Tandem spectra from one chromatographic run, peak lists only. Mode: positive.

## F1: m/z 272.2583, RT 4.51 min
large (>50%) | 104.0708 272.2581
medium (15-50%) | 57.0705 58.0658
small (<15%) | 71.0860 85.1016 135.0804

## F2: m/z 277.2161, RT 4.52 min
large (>50%) | 81.0703 93.0702 95.0858 107.0857 121.1012 135.1167
medium (15-50%) | 67.0548 69.0704 79.0547 109.1014 119.0857 133.1013 149.1324 277.2162

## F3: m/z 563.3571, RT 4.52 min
large (>50%) | 347.2190 431.2764
medium (15-50%) | 261.1445 279.1561 363.2132 403.2451 447.2712 513.3178 531.3288 563.3586
small (<15%) | 124.0496 165.0887 429.2602 529.3479

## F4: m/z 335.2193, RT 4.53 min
large (>50%) | 335.2190
small (<15%) | 81.0704 93.0702 95.0860 105.0703 224.8927 229.1210 265.1654

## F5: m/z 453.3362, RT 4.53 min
large (>50%) | 93.0701 95.0859 107.0858 109.1016 119.0856 121.1013 133.1013 135.1168 145.1012 147.1167 159.1168 173.1323 189.1636 201.1638

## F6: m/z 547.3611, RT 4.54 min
large (>50%) | 547.3608
medium (15-50%) | 279.1563 431.2759 515.3344 516.3386
small (<15%) | 263.1609 347.2189 363.2110 387.2504 413.2649 432.2795 517.3420 529.3470 530.3559

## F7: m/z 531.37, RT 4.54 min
large (>50%) | 531.3655
small (<15%) | 63.8857 63.8885 107.0861 221.7847 223.1777 266.1092 347.2193 366.7851 414.2678 431.2767 447.3080 453.1151 513.3562

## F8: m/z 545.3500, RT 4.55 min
large (>50%) | 545.3445
medium (15-50%) | 63.8867 63.8905 261.1454 345.2038 429.2603 513.3191
small (<15%) | 177.0889 249.1458 313.1775 329.2076 411.2512 413.2663 527.3339

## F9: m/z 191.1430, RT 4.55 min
large (>50%) | 133.1011 191.1429
medium (15-50%) | 81.0703 93.0702 105.0701 107.0858 109.0650 109.1013 121.1013 131.0856 135.0804 149.0958 149.1322 173.1323

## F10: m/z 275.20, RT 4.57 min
large (>50%) | 105.0701 119.0856 133.1011 147.1165 275.2005
medium (15-50%) | 67.0547 79.0548 81.0704 91.0546 93.0702 95.0859 107.0857 145.1012 159.1166

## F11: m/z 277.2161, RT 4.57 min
large (>50%) | 81.0704 93.0702 95.0859 107.0858 121.1013 135.1167
medium (15-50%) | 67.0548 69.0704 79.0547 109.1013 119.0857 133.1011 149.1325 277.2164

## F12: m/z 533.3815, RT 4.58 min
large (>50%) | 533.3810
small (<15%) | 102.1218 109.1013 199.8203 514.3605 515.3740

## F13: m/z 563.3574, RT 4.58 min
large (>50%) | 347.2196 431.2771 531.3286
medium (15-50%) | 124.0495 193.1201 209.1138 261.1463 279.1573 363.2121 447.2752 513.3192 529.3492 545.3430 563.3535

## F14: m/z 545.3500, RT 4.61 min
large (>50%) | 545.3447
medium (15-50%) | 63.8936 177.0887 261.1457 345.2041 413.2638 429.2614 513.3188
small (<15%) | 191.1042 245.1516 249.1455 319.1871 329.2089 527.3311

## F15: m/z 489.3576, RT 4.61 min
large (>50%) | 81.0704 93.0702 95.0859 107.0857 109.1015 119.0857 121.1012 135.1166 147.1169
medium (15-50%) | 105.0700 133.1011 145.1011 149.1323 189.1640

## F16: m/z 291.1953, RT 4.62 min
large (>50%) | 135.0803
medium (15-50%) | 57.0342 107.0858 109.0650
small (<15%) | 79.0547 81.0703 91.0545 93.0702 117.0699 119.0856 131.0853 145.1008 149.0960 161.0957

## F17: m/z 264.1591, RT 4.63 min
large (>50%) | 123.0441 166.0497
medium (15-50%) | 95.0495 149.0231
small (<15%) | 57.0706 93.0338 111.0442 167.0531 264.1591

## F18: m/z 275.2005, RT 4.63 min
large (>50%) | 105.0701 119.0856 133.1011 147.1167 275.2004
medium (15-50%) | 81.0703 91.0546 93.0702 95.0859 107.0857 121.1012 145.1010 159.1167 241.1582

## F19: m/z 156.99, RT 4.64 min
large (>50%) | 115.9642
medium (15-50%) | 74.9380 106.9922 125.0025 133.9746
small (<15%) | 78.9975 92.9484 97.0079

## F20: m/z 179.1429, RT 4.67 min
large (>50%) | 81.0703 161.1322 179.1428
medium (15-50%) | 67.0548 93.0702 95.0858 105.0701 119.0856 133.1010 135.1167
small (<15%) | 79.0547 91.0546 99.0807 121.1012

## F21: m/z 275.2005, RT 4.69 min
large (>50%) | 105.0701 119.0856 133.1011 147.1167 275.2003
medium (15-50%) | 67.0547 81.0703 91.0546 93.0702 95.0858 107.0858 131.0855 145.1009 159.1169

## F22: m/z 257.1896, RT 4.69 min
large (>50%) | 121.1013 173.0959 199.1477 257.1898
medium (15-50%) | 69.0705 81.0702 109.1012 135.0803 145.1011 159.1168 161.0963 187.1119 201.1271 240.0970

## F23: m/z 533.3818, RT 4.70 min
large (>50%) | 533.3813
small (<15%) | 95.0499 107.0858 151.9363 293.0548 297.9943 331.2186 449.3264 492.3196 510.6591 514.3613 515.3688

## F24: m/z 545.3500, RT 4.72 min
large (>50%) | 513.3189 545.3453
medium (15-50%) | 63.8964 261.1456 345.2034 429.2616 527.3340
small (<15%) | 177.0884 329.2077 361.2352 403.2468 411.2497 413.2661 514.3224

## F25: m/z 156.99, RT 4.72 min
large (>50%) | 115.9642
medium (15-50%) | 74.9381 106.9922 125.0026 133.9746
small (<15%) | 78.9975 92.9484 97.0079

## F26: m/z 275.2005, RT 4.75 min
large (>50%) | 91.0546 105.0701 119.0856 133.1011 147.1168 275.2004
medium (15-50%) | 81.0703 93.0703 95.0859 107.0858 109.1013 121.1014 131.0851 145.1013

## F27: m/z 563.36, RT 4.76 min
large (>50%) | 279.1571 329.2061 363.2143 431.2768 531.3296
medium (15-50%) | 165.0889 209.1151 347.2185 415.2436 429.2603 447.2716 499.3025 513.3177 563.3538

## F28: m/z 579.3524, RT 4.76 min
large (>50%) | 347.2192
medium (15-50%) | 279.1566 447.2706
small (<15%) | 161.0570 165.0893 177.0888 209.1143 229.1201 277.1770 291.1913 348.2207 415.2458 429.2600 513.3180

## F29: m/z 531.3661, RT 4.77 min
large (>50%) | 531.3653
medium (15-50%) | 415.2815 499.3399
small (<15%) | 63.9270 63.9305 263.1615 329.2083 345.2402 347.2195 359.2560 416.2858 447.3076 500.3421 513.3531

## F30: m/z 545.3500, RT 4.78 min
large (>50%) | 513.3190 545.3451
medium (15-50%) | 63.8927 261.1468 345.2044 361.2374 429.2610 527.3317
small (<15%) | 177.0885 249.1463 277.1781 385.2351 413.2680 469.2915

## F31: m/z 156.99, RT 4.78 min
large (>50%) | 115.9642
medium (15-50%) | 74.9380 106.9922 125.0026 133.9746
small (<15%) | 78.9975 92.9484 97.0079

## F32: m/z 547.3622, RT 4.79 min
large (>50%) | 547.3607
medium (15-50%) | 431.2767 515.3343
small (<15%) | 177.0885 229.1206 279.1571 345.2029 347.2197 363.2132 387.2502 413.2661 447.2709 514.3239 529.3468

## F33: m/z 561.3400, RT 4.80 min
large (>50%) | 63.8892
medium (15-50%) | 161.0569 177.0887 229.1196 245.1142 261.1458 345.2019 429.2589
small (<15%) | 165.0880 193.0841 277.1394 279.1567 511.3091 561.3395

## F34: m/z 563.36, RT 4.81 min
large (>50%) | 279.1564 531.3283
medium (15-50%) | 165.0882 193.1199 195.1000 209.1151 261.1459 319.1882 347.2190 363.2153 429.2605 431.2769 447.2698 513.3156

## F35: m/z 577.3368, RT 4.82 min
large (>50%) | 161.0573 229.1197
medium (15-50%) | 177.0882 193.0838 245.1146 277.1396 313.1779 329.1719 395.2171 411.2503 413.2308
small (<15%) | 203.1040 259.1306 345.2046

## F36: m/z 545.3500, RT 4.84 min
large (>50%) | 513.3182 545.3448
medium (15-50%) | 63.9210 261.1465 345.2032 361.2344 429.2604 527.3352
small (<15%) | 63.9182 177.0883 279.1556 411.2478 447.2716 514.3211

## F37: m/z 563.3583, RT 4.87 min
large (>50%) | 279.1564 531.3272
medium (15-50%) | 165.0883 261.1454 287.1611 347.2190 363.2130 403.2433 431.2730
small (<15%) | 151.0732 209.1148 277.1766 447.2706 529.3489

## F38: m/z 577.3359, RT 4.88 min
large (>50%) | 161.0571 229.1192 245.1149
medium (15-50%) | 177.0888 189.0889 193.0838 259.1299 277.1424 313.1769 327.1932 329.1721 413.2295
small (<15%) | 106.0391 261.1101

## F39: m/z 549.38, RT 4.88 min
large (>50%) | 517.3494 549.3745
medium (15-50%) | 209.1149 263.1612 321.2043 331.2232 531.3630
small (<15%) | 151.0732 165.0885 195.0988 278.1849 416.2845 516.3362 518.3539

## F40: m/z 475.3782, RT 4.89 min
large (>50%) | 95.0859 107.0857 109.1014 121.1012 123.1169 135.1167 147.1166 161.1324 173.1320 187.1477 439.3572
medium (15-50%) | 81.0702 119.0856 133.1012

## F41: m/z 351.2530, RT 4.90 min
large (>50%) | 81.0704 93.0703 95.0859 105.0701 107.0858 119.0856 121.1013 133.1012 135.1168 147.1168 259.2054
medium (15-50%) | 67.0548 149.1323 161.1323

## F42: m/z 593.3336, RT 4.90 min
large (>50%) | 161.0574 229.1199 329.1720
medium (15-50%) | 193.0835 261.1101 311.1600
small (<15%) | 106.0393 175.0725 189.0886 203.1046 230.1231 257.1520 327.1916 533.3787

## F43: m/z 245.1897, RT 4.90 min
large (>50%) | 81.0703 145.1010 159.1165 171.1165 227.1792 245.1894
medium (15-50%) | 69.0703 95.0859 105.0702 107.0857 109.1011 119.0855 157.1008 187.1480

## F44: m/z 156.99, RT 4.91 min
large (>50%) | 115.9641
medium (15-50%) | 74.9380 106.9921 125.0025 133.9744
small (<15%) | 78.9974 92.9484 97.0078 142.0775

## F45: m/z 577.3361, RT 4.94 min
large (>50%) | 517.3846
medium (15-50%) | 161.0572 177.0877 193.0835 229.1191 245.1143 313.1762
small (<15%) | 189.0887 243.1350 259.1303 261.1079 261.1453 277.1412 345.2007

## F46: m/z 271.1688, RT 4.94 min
large (>50%) | 185.0958 199.1114
medium (15-50%) | 69.0340 109.1013 111.0805 121.0647 159.0802 161.0958 211.1115 213.1270 227.1425 238.1348 253.1583 271.1690

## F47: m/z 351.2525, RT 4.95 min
large (>50%) | 81.0702 93.0701 105.0700 107.0856 119.0855 121.1011 133.1010 135.1166 147.1166 161.1322 259.2052
medium (15-50%) | 79.0546 95.0858 159.1166

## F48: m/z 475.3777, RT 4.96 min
large (>50%) | 475.3777
medium (15-50%) | 95.0858 107.0857 109.1013 121.1011 335.2570
small (<15%) | 119.0856 127.1118 133.1010 135.1168 147.1167 149.0956 149.1323 161.1322

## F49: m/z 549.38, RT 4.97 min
large (>50%) | 517.3493 549.3762
medium (15-50%) | 194.1277 279.1558 291.1930 389.2660 415.2816 449.2877 518.3512 531.3666
small (<15%) | 277.1776 321.2029 432.2790 433.2889

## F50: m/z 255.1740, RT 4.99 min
large (>50%) | 185.0958 199.1115 255.1740
medium (15-50%) | 95.0858 109.1013 147.0802 159.0804 161.0958 171.0802 173.0959 213.1270 226.1350
small (<15%) | 121.0648 227.1422

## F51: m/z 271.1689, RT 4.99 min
large (>50%) | 185.0959 199.1115
medium (15-50%) | 69.0341 109.1015 111.0806 121.0649 147.0803 161.0960 173.0963 211.1116 215.1064 227.1425 253.1583 257.1535

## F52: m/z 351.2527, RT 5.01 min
large (>50%) | 81.0702 93.0702 107.0857 119.0855 121.1012 133.1011 135.1167 147.1167 259.2052
medium (15-50%) | 67.0548 95.0859 105.0700 149.1323 161.1322

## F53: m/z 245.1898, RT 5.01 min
large (>50%) | 147.0802 161.0959 175.1115 227.1792 245.1895
medium (15-50%) | 81.0703 95.0858 107.0857 121.1013 145.1010 157.1009 159.1166 171.1163 185.1326

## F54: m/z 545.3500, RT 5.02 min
large (>50%) | 429.2618 513.3193 545.3444
medium (15-50%) | 261.1457 345.2044 385.2360 413.2675 527.3369
small (<15%) | 165.0885 279.1566 329.2099 411.2491 487.3007 514.3223

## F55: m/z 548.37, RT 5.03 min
large (>50%) | 331.2248 347.2195 515.3340 516.3389 548.3648
medium (15-50%) | 195.0990 261.1466 263.1626 279.1564 415.2823 431.2748 497.3222 517.3486 529.3492

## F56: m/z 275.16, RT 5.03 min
large (>50%) | 91.0547 105.0703 119.0857 133.1012 147.1167
medium (15-50%) | 55.0549 67.0549 69.0706 81.0704 93.0703 95.0859 107.0859 131.0855 145.1011

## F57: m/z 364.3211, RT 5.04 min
large (>50%) | 91.0546 256.2633
medium (15-50%) | 272.2581 364.3208
small (<15%) | 88.0761 102.0917 118.0864 242.2477

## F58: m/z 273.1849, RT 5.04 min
large (>50%) | 187.1118
medium (15-50%) | 55.0549 81.0704 95.0858 109.1014 131.0858 145.1011 147.0800 161.0959 173.0961 185.0962 199.1118 255.1739 273.1873

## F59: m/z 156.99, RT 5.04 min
large (>50%) | 115.9643
medium (15-50%) | 74.9381 106.9922 125.0026 133.9746
small (<15%) | 92.9485 97.0079

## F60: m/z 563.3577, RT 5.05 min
large (>50%) | 263.1613 399.2505
medium (15-50%) | 160.0856 165.0887 261.1460 279.1566 361.2350 363.2137 373.2351 413.2680 431.2791 499.3041 531.3260 563.3496

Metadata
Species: Euphorbiaceae
Instrument: Q-Exactive Plus
Preparation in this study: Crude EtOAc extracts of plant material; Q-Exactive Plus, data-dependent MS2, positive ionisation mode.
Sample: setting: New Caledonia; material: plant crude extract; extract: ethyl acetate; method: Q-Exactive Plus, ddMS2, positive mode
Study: New Caledonian Euphorbiaceae part1
